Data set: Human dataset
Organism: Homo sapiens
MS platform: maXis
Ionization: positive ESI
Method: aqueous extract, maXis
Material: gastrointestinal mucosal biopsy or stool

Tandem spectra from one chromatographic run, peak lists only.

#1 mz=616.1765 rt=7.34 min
m/z | 相対強度
616.177 | 1000
557.164 | 415
558.165 | 151
614.181 | 71
498.149 | 43
559.169 | 31
555.166 | 30

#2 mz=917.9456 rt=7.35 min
m/z | 相対強度
136.076 | 1000
120.081 | 950
129.102 | 626
326.172 | 565
794.402 | 500
315.129 | 459
183.149 | 364
284.197 | 344
454.229 | 339
211.144 | 334

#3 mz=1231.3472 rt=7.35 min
m/z | 相対強度
615.169 | 1000
616.173 | 563
1231.348 | 343
571.176 | 299
211.142 | 191
617.179 | 175
618.173 | 169
129.103 | 166
120.081 | 160
183.151 | 158

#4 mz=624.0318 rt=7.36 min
m/z | 相対強度
622.030 | 1000
540.005 | 121
477.989 | 46
558.016 | 44

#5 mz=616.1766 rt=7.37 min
m/z | 相対強度
616.177 | 1000
557.164 | 487
558.166 | 171
614.180 | 61
498.148 | 44
555.167 | 29
559.168 | 27

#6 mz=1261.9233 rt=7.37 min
m/z | 相対強度
326.172 | 1000
794.402 | 889
314.115 | 806
204.135 | 782
315.129 | 607
183.149 | 556
631.340 | 543
454.230 | 542
120.081 | 527
1020.569 | 527

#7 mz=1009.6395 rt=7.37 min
m/z | 相対強度
136.076 | 1000
120.081 | 871
315.128 | 811
326.171 | 754
794.404 | 676
244.091 | 595
129.102 | 583
183.148 | 546
907.485 | 483
204.134 | 460

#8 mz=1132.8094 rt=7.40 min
m/z | 相対強度
136.075 | 1000
129.101 | 964
794.404 | 935
326.170 | 913
183.148 | 865
454.229 | 846
120.082 | 828
314.115 | 689
204.133 | 662
631.333 | 657

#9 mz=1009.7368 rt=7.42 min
m/z | 相対強度
120.081 | 1000
326.171 | 977
129.102 | 857
136.076 | 835
794.402 | 729
244.092 | 709
183.147 | 699
315.128 | 618
314.117 | 480
454.228 | 476

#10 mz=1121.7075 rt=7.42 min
m/z | 相対強度
136.075 | 1000
326.170 | 962
794.400 | 801
120.082 | 751
315.126 | 717
244.093 | 694
314.116 | 597
129.101 | 565
907.490 | 556
242.150 | 517

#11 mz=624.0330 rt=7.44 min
m/z | 相対強度
622.029 | 1000
540.006 | 133
477.989 | 51

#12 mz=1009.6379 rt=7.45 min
m/z | 相対強度
136.075 | 1000
120.080 | 872
129.101 | 585
315.128 | 537
244.090 | 518
326.172 | 476
794.405 | 448
183.149 | 383
204.133 | 341
314.115 | 336

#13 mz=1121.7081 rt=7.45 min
m/z | 相対強度
136.075 | 1000
326.172 | 955
120.080 | 804
129.102 | 748
204.133 | 704
315.126 | 692
794.403 | 567
217.063 | 495
454.228 | 490
171.112 | 465

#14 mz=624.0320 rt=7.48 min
m/z | 相対強度
622.029 | 1000
540.005 | 117
477.988 | 47

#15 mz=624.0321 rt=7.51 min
m/z | 相対強度
622.029 | 1000
540.005 | 109
477.989 | 49
558.016 | 40

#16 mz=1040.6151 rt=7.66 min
m/z | 相対強度
120.079 | 1000
129.100 | 718
362.133 | 701
215.083 | 569
344.122 | 496
215.135 | 451
233.091 | 424
247.140 | 395
604.253 | 355
302.146 | 350

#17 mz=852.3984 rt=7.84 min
m/z | 相対強度
437.192 | 1000
438.196 | 276
129.102 | 133
136.075 | 111
120.080 | 70
159.090 | 53
439.198 | 48
110.070 | 45

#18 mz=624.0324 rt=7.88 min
m/z | 相対強度
622.029 | 1000
540.005 | 141
477.989 | 53
558.016 | 45

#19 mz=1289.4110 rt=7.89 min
m/z | 相対強度
273.107 | 1000
386.191 | 858
515.234 | 692
255.097 | 635
669.309 | 525
120.080 | 399
243.133 | 280
256.098 | 277
598.270 | 272
129.103 | 252

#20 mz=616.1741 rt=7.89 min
m/z | 相対強度
616.175 | 1000
557.164 | 388
558.169 | 211
498.150 | 104
558.008 | 100
477.990 | 97
583.491 | 96
330.200 | 93
112.051 | 83
152.065 | 79

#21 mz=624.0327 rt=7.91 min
m/z | 相対強度
622.029 | 1000
540.005 | 101
477.989 | 48

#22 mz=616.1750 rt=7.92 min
m/z | 相対強度
616.176 | 1000
557.159 | 436
120.079 | 122
558.163 | 119
540.005 | 94
529.726 | 87
559.160 | 81
473.183 | 77
426.753 | 71
212.952 | 69

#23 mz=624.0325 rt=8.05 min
m/z | 相対強度
622.028 | 1000
540.005 | 122
477.988 | 52
558.014 | 44

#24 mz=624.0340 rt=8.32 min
m/z | 相対強度
622.029 | 1000
540.005 | 123
477.988 | 61

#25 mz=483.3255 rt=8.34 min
m/z | 相対強度
184.073 | 1000
104.107 | 227
125.000 | 125
185.077 | 73
299.257 | 64
483.326 | 53

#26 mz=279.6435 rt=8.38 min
m/z | 相対強度
184.070 | 1000
124.999 | 667
162.945 | 614
180.954 | 467
136.929 | 411
240.096 | 375
104.105 | 373
181.023 | 301
118.919 | 272
198.965 | 261

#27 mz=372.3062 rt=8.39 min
m/z | 相対強度
372.305 | 1000
144.102 | 319
313.236 | 299
112.083 | 245
124.999 | 193
211.206 | 144
220.986 | 140
115.098 | 139
290.094 | 139
352.911 | 139

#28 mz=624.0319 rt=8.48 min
m/z | 相対強度
622.028 | 1000
540.005 | 126
477.987 | 56
558.015 | 50
393.970 | 45

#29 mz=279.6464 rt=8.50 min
m/z | 相対強度
162.947 | 1000
184.073 | 977
112.991 | 779
104.107 | 730
136.931 | 664
180.957 | 499
118.920 | 406
125.000 | 345
210.969 | 292
154.941 | 290

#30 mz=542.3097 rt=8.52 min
m/z | 相対強度
483.237 | 1000
184.069 | 483
104.105 | 279
484.239 | 279
146.978 | 229
337.265 | 167
542.309 | 130

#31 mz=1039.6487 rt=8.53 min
m/z | 相対強度
520.328 | 1000
104.105 | 278
184.069 | 276
521.331 | 269
1039.643 | 128
502.318 | 62
542.312 | 61
120.078 | 55
522.334 | 45
168.045 | 45

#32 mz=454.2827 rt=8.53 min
m/z | 相対強度
313.266 | 1000
314.269 | 234
257.241 | 120
239.232 | 67
282.274 | 52

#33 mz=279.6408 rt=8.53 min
m/z | 相対強度
136.927 | 1000
184.068 | 849
162.941 | 642
118.917 | 632
170.909 | 582
198.966 | 559
112.989 | 524
188.922 | 418
154.939 | 333
130.997 | 325

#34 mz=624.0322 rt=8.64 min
m/z | 相対強度
622.029 | 1000
540.005 | 135
558.016 | 46

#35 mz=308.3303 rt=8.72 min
m/z | 相対強度
184.072 | 1000
256.023 | 405
112.990 | 332
258.016 | 277
261.006 | 263
308.335 | 259
131.002 | 247
269.005 | 247
259.009 | 243
162.948 | 209

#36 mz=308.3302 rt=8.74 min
m/z | 相対強度
184.072 | 1000
274.033 | 368
282.015 | 351
112.991 | 347
258.017 | 304
198.969 | 288
104.106 | 283
201.934 | 283
259.007 | 281
272.993 | 281

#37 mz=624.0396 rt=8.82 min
m/z | 相対強度
622.035 | 1000
540.010 | 140
477.993 | 55
558.021 | 44

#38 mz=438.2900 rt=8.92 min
m/z | 相対強度
266.279 | 1000
284.289 | 239
267.284 | 208
438.285 | 78
285.292 | 73
155.008 | 64
420.277 | 53
364.257 | 48

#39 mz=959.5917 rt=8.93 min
m/z | 相対強度
480.298 | 1000
339.284 | 983
340.286 | 245
462.290 | 232
481.303 | 200
522.350 | 150
419.248 | 120
216.057 | 108
482.305 | 75
120.078 | 62

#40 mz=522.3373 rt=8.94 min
m/z | 相対強度
184.067 | 1000
104.103 | 216
522.336 | 193
124.995 | 60
185.070 | 52
504.324 | 43
339.276 | 40

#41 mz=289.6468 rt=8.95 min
m/z | 相対強度
184.066 | 1000
240.091 | 405
196.920 | 402
124.995 | 393
255.996 | 364
199.930 | 296
258.999 | 254
252.945 | 242
237.984 | 213
170.906 | 208

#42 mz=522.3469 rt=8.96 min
m/z | 相対強度
184.070 | 1000
104.105 | 236
522.345 | 187
124.997 | 69
185.072 | 54
339.281 | 42

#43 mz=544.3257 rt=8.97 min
m/z | 相対強度
485.253 | 1000
104.105 | 334
486.256 | 304
544.326 | 236
146.978 | 220
339.281 | 186
184.070 | 160
340.282 | 122
487.258 | 85
504.331 | 53

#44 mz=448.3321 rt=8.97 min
m/z | 相対強度
448.332 | 1000
144.096 | 271
121.100 | 155
133.098 | 155
145.099 | 131
147.113 | 124
107.082 | 120
185.128 | 109
163.110 | 108
159.111 | 102

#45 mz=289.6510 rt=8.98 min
m/z | 相対強度
184.070 | 1000
255.996 | 742
214.936 | 730
196.925 | 690
199.932 | 500
102.088 | 497
124.996 | 458
240.091 | 444
104.104 | 407
201.928 | 397

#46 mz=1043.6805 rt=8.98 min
m/z | 相対強度
522.343 | 1000
104.104 | 384
184.069 | 334
129.097 | 246
523.349 | 236
120.076 | 172
1043.684 | 139
132.076 | 128
504.333 | 123
136.074 | 120

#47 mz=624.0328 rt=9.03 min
m/z | 相対強度
622.029 | 1000
540.005 | 136
477.988 | 58
558.015 | 44

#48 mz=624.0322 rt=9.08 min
m/z | 相対強度
622.028 | 1000
540.004 | 136
477.987 | 60
393.970 | 40

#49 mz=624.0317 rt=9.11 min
m/z | 相対強度
622.029 | 1000
540.006 | 131
477.987 | 52

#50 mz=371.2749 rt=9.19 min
m/z | 相対強度
371.276 | 1000
184.071 | 132
369.223 | 129
291.938 | 127
231.025 | 124
205.001 | 119
369.313 | 116
49.926 | 111
192.915 | 111
317.346 | 111

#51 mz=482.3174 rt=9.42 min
m/z | 相対強度
341.300 | 1000
342.302 | 213
310.305 | 198
155.008 | 52

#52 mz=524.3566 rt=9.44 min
m/z | 相対強度
184.069 | 1000
524.355 | 191
104.104 | 171
124.996 | 50
506.345 | 47
341.295 | 46
185.071 | 43

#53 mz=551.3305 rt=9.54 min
m/z | 相対強度
551.332 | 1000
184.065 | 642
475.194 | 125
229.916 | 76
230.882 | 73
476.184 | 67
124.996 | 64
155.007 | 59
259.096 | 57
247.928 | 56

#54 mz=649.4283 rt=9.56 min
m/z | 相対強度
649.429 | 1000
184.069 | 264
375.236 | 159
509.371 | 155
486.746 | 99
341.295 | 93
270.167 | 83
339.143 | 83
435.386 | 81
142.932 | 78

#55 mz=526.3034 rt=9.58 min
m/z | 相対強度
341.299 | 1000
184.070 | 618
342.303 | 284
104.104 | 183
354.293 | 173
155.007 | 161
173.016 | 151
98.982 | 147
524.357 | 132
267.262 | 81

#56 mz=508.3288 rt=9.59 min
m/z | 相対強度
367.313 | 1000
339.283 | 845
336.321 | 452
368.319 | 340
135.114 | 226
155.007 | 154
340.289 | 142
97.098 | 120
438.142 | 115
98.983 | 111

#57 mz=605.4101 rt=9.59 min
m/z | 相対強度
605.412 | 1000
342.304 | 130
184.068 | 112
155.005 | 88
341.293 | 73
472.193 | 70
530.939 | 69
173.863 | 63
478.225 | 63
98.980 | 62

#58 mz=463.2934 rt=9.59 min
m/z | 相対強度
463.295 | 1000
294.309 | 439
155.005 | 99
337.156 | 97
312.322 | 78
194.020 | 72
237.064 | 61
408.138 | 60
188.010 | 58
121.098 | 53

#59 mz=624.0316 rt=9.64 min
m/z | 相対強度
622.029 | 1000
540.005 | 116
558.015 | 48
477.988 | 45

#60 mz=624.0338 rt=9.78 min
m/z | 相対強度
622.029 | 1000
540.004 | 143
477.988 | 52
558.014 | 45

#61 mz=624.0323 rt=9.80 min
m/z | 相対強度
622.029 | 1000
540.005 | 127
477.989 | 51

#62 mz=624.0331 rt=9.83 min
m/z | 相対強度
622.029 | 1000
540.005 | 125
477.987 | 51
558.015 | 40

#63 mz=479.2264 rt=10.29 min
m/z | 相対強度
479.228 | 1000
359.171 | 447
107.083 | 221
119.087 | 154
444.831 | 137
92.059 | 136
177.036 | 128
231.037 | 128
360.172 | 123
193.028 | 121

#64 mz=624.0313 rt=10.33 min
m/z | 相対強度
622.028 | 1000
540.005 | 119
477.988 | 62
558.016 | 45

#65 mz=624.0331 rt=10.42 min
m/z | 相対強度
622.029 | 1000
540.004 | 122
558.014 | 57
477.990 | 46

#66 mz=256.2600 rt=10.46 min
m/z | 相対強度
256.260 | 1000
115.962 | 188
158.980 | 159
189.866 | 130
192.871 | 128
148.950 | 106
207.875 | 104
187.985 | 103
102.089 | 102
147.959 | 96

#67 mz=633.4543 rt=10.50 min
m/z | 相対強度
633.454 | 1000
304.258 | 165
301.139 | 72
277.238 | 68
275.814 | 65
333.151 | 65
156.062 | 61
306.857 | 61
352.258 | 60
258.966 | 59

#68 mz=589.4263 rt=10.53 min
m/z | 相対強度
589.428 | 1000
409.853 | 40
353.270 | 40
158.963 | 38
156.985 | 36
256.057 | 36
398.016 | 36
423.699 | 35
184.072 | 34
323.988 | 33

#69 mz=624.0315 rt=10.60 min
m/z | 相対強度
622.029 | 1000
540.005 | 121
477.988 | 42

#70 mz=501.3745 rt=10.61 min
m/z | 相対強度
501.374 | 1000
140.002 | 54
141.959 | 46
210.966 | 45
433.196 | 35
212.954 | 34
173.015 | 34
282.178 | 33
301.149 | 33
115.964 | 32

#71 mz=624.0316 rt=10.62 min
m/z | 相対強度
622.029 | 1000
540.005 | 128
477.990 | 54
393.971 | 44

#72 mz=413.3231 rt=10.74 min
m/z | 相対強度
413.323 | 1000
185.010 | 122
336.172 | 84
376.326 | 75
163.024 | 72
377.316 | 72
250.895 | 71
210.069 | 69
116.969 | 68
209.082 | 68

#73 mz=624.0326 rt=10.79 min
m/z | 相対強度
622.029 | 1000
540.005 | 120
477.989 | 57

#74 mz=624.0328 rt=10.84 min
m/z | 相対強度
622.029 | 1000
540.005 | 133
477.989 | 65
558.016 | 46

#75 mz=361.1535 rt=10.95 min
m/z | 相対強度
157.011 | 1000
154.994 | 929
165.014 | 898
166.994 | 861
140.979 | 852
188.999 | 763
181.009 | 743
223.019 | 736
176.989 | 702
156.988 | 686

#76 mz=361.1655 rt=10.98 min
m/z | 相対強度
166.999 | 1000
154.999 | 766
140.984 | 752
189.004 | 728
176.993 | 711
182.997 | 709
184.986 | 690
174.990 | 642
165.020 | 613
168.995 | 587

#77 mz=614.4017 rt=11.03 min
m/z | 相対強度
334.163 | 1000
335.169 | 371
295.099 | 228
277.090 | 217
332.142 | 195
337.167 | 184
353.181 | 160
275.075 | 146
336.169 | 130
238.066 | 125

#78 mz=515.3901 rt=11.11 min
m/z | 相対強度
515.389 | 1000
361.102 | 114
91.049 | 97
253.887 | 97
159.006 | 93
327.022 | 91
240.104 | 89
387.288 | 89
165.107 | 87
251.081 | 86

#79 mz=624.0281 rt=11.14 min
m/z | 相対強度
622.023 | 1000
540.001 | 127
477.984 | 61
558.011 | 55

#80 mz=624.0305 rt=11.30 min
m/z | 相対強度
622.028 | 1000
540.004 | 153
393.970 | 44
477.988 | 43
558.014 | 43
475.991 | 40

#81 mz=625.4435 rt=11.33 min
m/z | 相対強度
622.038 | 1000
623.039 | 383
540.013 | 129
477.995 | 67
393.975 | 45
558.024 | 43
541.015 | 42

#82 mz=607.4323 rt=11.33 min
m/z | 相対強度
351.231 | 1000
310.163 | 966
347.189 | 775
184.021 | 745
329.184 | 610
170.004 | 512
311.171 | 503
352.238 | 500
141.973 | 365
188.015 | 345

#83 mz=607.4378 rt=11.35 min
m/z | 相対強度
351.233 | 1000
188.017 | 833
347.196 | 803
310.167 | 780
311.172 | 748
170.005 | 584
329.183 | 560
184.021 | 537
127.994 | 433
198.037 | 414

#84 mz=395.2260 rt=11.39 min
m/z | 相対強度
174.992 | 1000
173.013 | 580
158.997 | 564
199.005 | 557
313.174 | 510
189.009 | 509
170.997 | 472
116.987 | 402
185.015 | 393
349.192 | 361

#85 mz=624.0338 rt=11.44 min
m/z | 相対強度
622.028 | 1000
540.005 | 149
477.987 | 85
558.016 | 43

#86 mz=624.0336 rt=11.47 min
m/z | 相対強度
622.029 | 1000
540.005 | 147
477.989 | 49
558.016 | 49

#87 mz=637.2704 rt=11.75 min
m/z | 相対強度
581.211 | 1000
525.152 | 483
582.215 | 353
393.064 | 338
337.005 | 322
637.269 | 243
526.154 | 140
338.004 | 134
147.109 | 113
469.090 | 100

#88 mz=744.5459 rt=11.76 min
m/z | 相対強度
184.063 | 1000
605.518 | 289
604.504 | 123
606.516 | 100
603.501 | 73
607.525 | 72
308.282 | 59
339.272 | 49
306.262 | 45

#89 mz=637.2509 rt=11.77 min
m/z | 相対強度
581.194 | 1000
525.134 | 407
336.996 | 388
393.054 | 381
582.196 | 340
637.250 | 244
147.104 | 108
526.138 | 93
394.054 | 78
239.026 | 66

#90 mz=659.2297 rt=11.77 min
m/z | 相対強度
659.230 | 1000
138.043 | 41
583.202 | 35
204.068 | 28
527.142 | 26
310.131 | 24
144.067 | 23
336.998 | 22
639.246 | 22
301.117 | 22

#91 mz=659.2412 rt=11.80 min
m/z | 相対強度
659.241 | 1000
639.252 | 48
301.120 | 42
344.265 | 33
362.159 | 29
397.202 | 28
174.944 | 27
183.154 | 26
269.181 | 26
351.225 | 25

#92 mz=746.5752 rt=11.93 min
m/z | 相対強度
184.075 | 1000
605.551 | 283
606.557 | 152
185.079 | 84
744.588 | 65
603.539 | 64
265.255 | 56
339.289 | 56
124.998 | 52
95.085 | 50

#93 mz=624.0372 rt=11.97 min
m/z | 相対強度
622.034 | 1000
540.009 | 123
477.991 | 55

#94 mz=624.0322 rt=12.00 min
m/z | 相対強度
622.031 | 1000
540.006 | 130
477.990 | 57

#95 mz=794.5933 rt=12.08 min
m/z | 相対強度
184.071 | 1000
606.551 | 299
791.577 | 280
655.571 | 207
792.579 | 188
605.543 | 142
613.466 | 115
185.073 | 96
607.551 | 96
608.589 | 78

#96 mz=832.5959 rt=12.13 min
m/z | 相対強度
184.076 | 1000
649.526 | 358
832.596 | 295
774.521 | 171
627.537 | 165
773.519 | 158
775.526 | 158
146.985 | 157
341.308 | 134
184.108 | 131

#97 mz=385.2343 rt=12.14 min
m/z | 相対強度
385.234 | 1000
287.132 | 162
383.176 | 155
145.966 | 128
346.177 | 121
219.175 | 112
214.079 | 109
102.932 | 107
153.006 | 105
368.246 | 105

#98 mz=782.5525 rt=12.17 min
m/z | 相対強度
184.070 | 1000
146.979 | 974
782.552 | 641
723.479 | 484
599.490 | 447
577.508 | 272
724.483 | 237
600.493 | 226
578.511 | 95
780.540 | 53

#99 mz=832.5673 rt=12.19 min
m/z | 相対強度
649.505 | 1000
832.565 | 947
146.979 | 804
184.069 | 651
773.491 | 621
774.504 | 401
650.508 | 347
627.521 | 259
341.298 | 161
143.117 | 117

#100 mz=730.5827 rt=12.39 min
m/z | 相対強度
184.075 | 1000
337.279 | 200
339.292 | 156
338.278 | 100
340.302 | 78
392.297 | 75
589.564 | 69
307.304 | 62
294.321 | 56
125.002 | 51

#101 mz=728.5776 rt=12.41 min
m/z | 相対強度
339.300 | 1000
337.281 | 736
542.509 | 342
392.299 | 324
184.077 | 284
338.285 | 255
307.308 | 210
667.497 | 188
393.306 | 174
135.120 | 173

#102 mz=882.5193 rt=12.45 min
m/z | 相対強度
305.991 | 1000
882.524 | 587
478.345 | 214
504.364 | 208
307.991 | 175
238.892 | 173
306.989 | 167
229.131 | 165
750.933 | 161
880.528 | 159

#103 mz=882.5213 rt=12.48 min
m/z | 相対強度
305.992 | 1000
882.521 | 305
306.996 | 234
506.381 | 176
184.076 | 147
557.549 | 147
137.081 | 145
290.000 | 126
502.354 | 126
681.383 | 111

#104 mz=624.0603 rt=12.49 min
m/z | 相対強度
622.056 | 1000
540.028 | 144
478.010 | 70
393.986 | 52
558.041 | 49

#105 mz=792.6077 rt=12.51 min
m/z | 相対強度
184.081 | 1000
605.574 | 365
606.577 | 223
185.084 | 206
604.562 | 91
186.085 | 74
607.581 | 65
341.316 | 59
265.261 | 53
789.651 | 51

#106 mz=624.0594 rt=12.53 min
m/z | 相対強度
622.056 | 1000
540.028 | 126
478.010 | 64
558.038 | 47
476.014 | 42

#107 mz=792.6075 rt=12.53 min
m/z | 相対強度
184.081 | 1000
605.574 | 409
606.579 | 187
185.083 | 134
186.087 | 79
125.005 | 68
607.581 | 64
789.651 | 63
352.297 | 51
604.554 | 46

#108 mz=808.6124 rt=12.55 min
m/z | 相対強度
184.080 | 1000
146.987 | 353
808.612 | 274
749.535 | 192
625.543 | 144
626.545 | 103
750.538 | 73
185.082 | 72
603.562 | 70

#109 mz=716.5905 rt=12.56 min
m/z | 相対強度
264.278 | 1000
184.080 | 688
252.277 | 320
339.298 | 265
577.542 | 227
518.512 | 220
520.527 | 194
536.523 | 156
282.283 | 123
272.269 | 122

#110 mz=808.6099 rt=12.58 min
m/z | 相対強度
184.079 | 1000
146.988 | 312
808.613 | 293
625.537 | 271
749.536 | 193
603.555 | 137
626.541 | 90
750.532 | 89
751.541 | 54
185.082 | 46

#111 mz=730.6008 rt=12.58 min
m/z | 相対強度
184.079 | 1000
339.299 | 423
337.287 | 170
340.306 | 137
338.289 | 109
392.302 | 82
185.080 | 56
265.264 | 54
294.321 | 51
590.580 | 49

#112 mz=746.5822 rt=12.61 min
m/z | 相対強度
605.559 | 1000
184.076 | 479
606.562 | 396
607.565 | 115
265.258 | 88
267.274 | 75
135.118 | 68
339.296 | 58
341.307 | 54
95.087 | 52

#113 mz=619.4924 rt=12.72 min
m/z | 相対強度
540.008 | 1000
477.989 | 400
475.994 | 361
558.019 | 321
393.972 | 308
455.991 | 244
339.252 | 235
413.977 | 229
619.492 | 186
351.963 | 168

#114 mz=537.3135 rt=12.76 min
m/z | 相対強度
537.313 | 1000
264.268 | 115
535.325 | 103
409.121 | 68
319.182 | 65
318.799 | 64
334.174 | 64
252.266 | 63
214.031 | 62
371.802 | 62

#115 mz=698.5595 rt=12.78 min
m/z | 相対強度
264.271 | 1000
184.074 | 683
265.273 | 283
520.512 | 183
682.574 | 152
273.027 | 115
564.570 | 109
282.280 | 104
337.240 | 98
466.096 | 97

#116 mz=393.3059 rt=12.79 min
m/z | 相対強度
149.026 | 1000
150.030 | 293
393.303 | 263
184.077 | 239
184.988 | 213
185.015 | 194
121.033 | 161
158.997 | 161
116.974 | 138
181.059 | 130

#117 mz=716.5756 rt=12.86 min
m/z | 相対強度
184.076 | 1000
264.273 | 343
518.501 | 167
339.289 | 132
252.275 | 106
573.496 | 96
265.277 | 93
575.521 | 79
537.511 | 77
538.534 | 73

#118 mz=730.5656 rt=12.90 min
m/z | 相対強度
184.074 | 1000
339.290 | 231
340.294 | 118
185.076 | 65
337.273 | 54
391.277 | 52
